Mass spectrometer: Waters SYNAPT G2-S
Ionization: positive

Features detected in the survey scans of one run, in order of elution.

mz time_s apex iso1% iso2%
575.503 752 3.3e2 - -
132.080 752 2.6e2 - -
163.123 752 2.5e2 - -
827.674 752 2.4e2 - -
803.705 752 2.1e2 - -
249.110 752 2.0e2 - -
185.890 752 1.8e2 - -
393.209 752 1.6e2 - -
295.155 752 1.4e2 - -
148.088 757 1.1e3 - -
355.152 757 4.7e2 - -
265.141 757 3.1e2 - -
135.092 757 3.0e2 - -
356.287 757 2.9e2 - -
326.378 757 2.5e2 - -
317.140 757 2.4e2 - -
221.076 757 2.3e2 - -
183.096 757 1.8e2 - -
152.082 760 2.8e2 - -
184.114 760 1.5e2 - -
313.162 765 4.1e2 - -
327.252 765 3.2e2 - -
373.222 765 3.1e2 - -
138.092 765 2.8e2 - -
151.098 765 2.7e2 - -
206.190 765 2.6e2 - -
152.107 765 2.4e2 - -
831.657 765 2.2e2 - -
188.120 765 2.0e2 - -
302.145 765 2.0e2 - -
167.094 765 1.6e2 - -
271.189 768 8.8e2 - -
153.114 768 5.2e2 - -
550.627 768 5.2e2 - -
165.103 768 3.9e2 - -
201.108 768 2.3e2 - -
295.186 768 1.4e2 - -
130.066 771 5.6e2 - -
274.170 771 5.2e2 - -
282.222 771 5.2e2 - -
827.715 771 5.1e2 55 -
287.148 771 4.7e2 - -
257.100 771 3.0e2 - -
175.124 771 2.9e2 - -
338.109 771 2.9e2 - -
331.226 771 2.5e2 - -
259.154 771 2.3e2 - -
259.094 771 2.1e2 - -
287.088 771 1.7e2 - -
771.618 776 5.1e2 - -
190.134 776 4.2e2 - -
755.679 776 3.4e2 - -
843.708 776 3.1e2 72 -
177.102 776 2.7e2 - -
180.102 776 2.5e2 - -
153.102 776 2.1e2 - -
151.049 776 2.0e2 - -
122.072 776 1.6e2 - -
758.220 780 1.1e3 74 37
136.113 780 9.4e2 - -
393.294 780 5.2e2 - -
610.187 780 4.1e2 - -
151.087 780 3.1e2 - -
269.137 780 2.8e2 - -
359.208 780 2.6e2 - -
675.520 780 2.2e2 - -
139.124 780 2.0e2 - -
164.119 784 5.8e2 - -
273.132 784 3.5e2 - -
100.077 784 2.5e2 - -
299.186 784 1.8e2 - -
218.108 788 1.0e3 - -
445.224 788 8.9e2 - -
483.179 788 7.3e2 - -
175.132 788 5.5e2 - -
201.112 788 5.0e2 - -
761.223 788 3.4e2 - -
171.064 788 2.9e2 - -
144.983 792 1.8e3 - -
805.704 792 1.5e3 54 -
360.244 792 1.4e3 - -
105.955 792 1.4e3 - -
715.657 792 1.1e3 - -
165.114 792 1.0e3 - -
315.178 792 9.4e2 32 -
755.689 792 8.2e2 48 -
301.163 792 8.1e2 - -
807.714 792 7.9e2 - -
331.208 792 7.4e2 - -
216.128 792 5.7e2 - -
239.092 792 3.7e2 - -
305.157 792 3.2e2 - -
343.172 792 3.0e2 - -
107.967 796 1.7e3 - -
841.718 796 1.6e3 - -
213.111 796 1.6e3 - -
437.874 796 1.1e3 - -
802.697 796 1.0e3 - -
146.981 796 9.9e2 - -
788.684 796 8.8e2 - -
150.104 796 7.8e2 - -
175.954 796 5.9e2 - -
252.877 796 5.9e2 - -
385.293 796 4.4e2 - -
232.897 799 1.7e3 - -
271.167 799 1.6e3 - -
339.158 799 1.1e3 - -
189.113 799 8.3e2 - -
123.941 799 5.1e2 - -
290.075 799 4.3e2 - -
821.684 799 3.1e2 - -
122.965 808 1.8e3 - -
109.970 808 9.4e2 - -
133.064 808 9.0e2 - -
125.965 808 6.3e2 - -
114.966 812 7.4e2 - -
220.112 812 4.5e2 - -
115.980 816 4.7e2 - -
202.895 816 3.7e2 - -
112.980 821 5.4e2 - -
282.903 821 4.0e2 - -
181.987 821 3.2e2 - -
113.940 821 2.2e2 - -
102.014 824 1.4e3 - -
111.969 824 9.3e2 - -
160.965 824 5.8e2 - -
127.979 824 4.0e2 - -
193.931 824 3.8e2 - -
190.945 824 3.7e2 - -
244.916 824 3.3e2 - -
192.931 827 6.0e2 - -
258.886 827 4.5e2 - -
149.954 827 4.0e2 - -
139.964 827 3.5e2 - -
155.959 827 2.7e2 - -
142.967 832 1.3e3 - -
201.888 832 1.2e3 - -
172.978 832 9.9e2 - -
188.938 832 7.2e2 - -
262.859 832 5.9e2 - -
114.960 832 4.4e2 - -
251.908 832 3.8e2 - -
329.850 832 3.4e2 - -
325.866 832 3.2e2 - -
260.887 832 2.6e2 - -
157.898 832 2.3e2 - -
289.915 832 2.1e2 - -
219.897 836 8.4e2 - -
131.951 836 7.9e2 - -
311.837 836 5.3e2 - -
445.804 836 4.0e2 - -
369.831 836 3.6e2 - -
408.855 836 3.2e2 - -
255.943 836 3.2e2 - -
100.933 836 3.2e2 - -
390.819 836 3.1e2 - -
217.860 836 3.0e2 - -
211.927 836 2.8e2 - -
308.858 836 2.7e2 - -
157.962 836 2.6e2 - -
183.958 836 2.4e2 - -
233.880 836 2.2e2 - -
371.869 836 2.0e2 - -
417.875 836 1.9e2 - -
115.940 836 1.8e2 - -
196.913 840 9.5e2 - -
247.897 840 4.8e2 - -
322.888 840 3.6e2 - -
248.905 840 3.3e2 - -
276.881 840 3.3e2 - -
193.940 840 3.0e2 - -
361.818 840 2.7e2 - -
182.933 840 2.6e2 - -
425.837 840 2.2e2 - -
172.408 840 1.7e2 - -
183.932 840 1.6e2 - -
258.899 840 1.2e2 - -
234.863 844 6.8e2 - -
367.831 844 6.7e2 - -
191.932 844 5.6e2 - -
173.984 844 5.6e2 - -
131.962 844 4.4e2 - -
234.944 844 4.0e2 - -
216.934 844 3.7e2 - -
153.067 844 2.7e2 - -
335.865 844 2.7e2 - -
270.890 844 2.2e2 - -
337.859 844 2.2e2 - -
143.971 844 2.1e2 - -
169.914 844 1.9e2 - -
101.940 848 6.0e2 - -
411.757 848 4.4e2 - -
219.931 848 4.0e2 - -
231.889 848 2.5e2 - -
152.922 848 2.1e2 - -
215.920 848 2.1e2 - -
330.870 848 1.9e2 - -
317.849 848 1.9e2 - -
207.933 848 1.8e2 - -
251.901 852 5.5e2 - -
385.840 852 4.7e2 - -
250.954 852 4.2e2 - -
189.944 852 2.7e2 - -
194.954 852 2.2e2 - -
145.930 852 1.8e2 - -
261.905 852 1.8e2 - -
350.892 852 1.5e2 - -
453.786 852 1.2e2 - -
185.929 855 3.6e2 - -
309.081 855 3.2e2 - -
177.967 855 3.1e2 - -
184.943 855 2.2e2 - -
402.809 855 1.8e2 - -
259.907 855 1.7e2 - -
192.928 860 4.5e2 - -
217.895 860 3.7e2 - -
160.961 860 2.4e2 - -
347.849 860 2.1e2 - -
347.814 860 1.9e2 - -
336.862 860 1.4e2 - -
248.962 863 3.6e2 - -
210.928 863 1.7e2 - -
367.826 868 3.9e2 - -
313.881 868 3.3e2 - -
295.835 868 2.8e2 - -
156.965 868 2.5e2 - -
325.870 868 2.3e2 - -
161.098 868 2.1e2 - -
192.920 871 3.4e2 - -
251.909 871 2.8e2 - -
230.958 871 1.7e2 - -
309.084 879 4.5e2 - -
219.935 879 2.8e2 - -
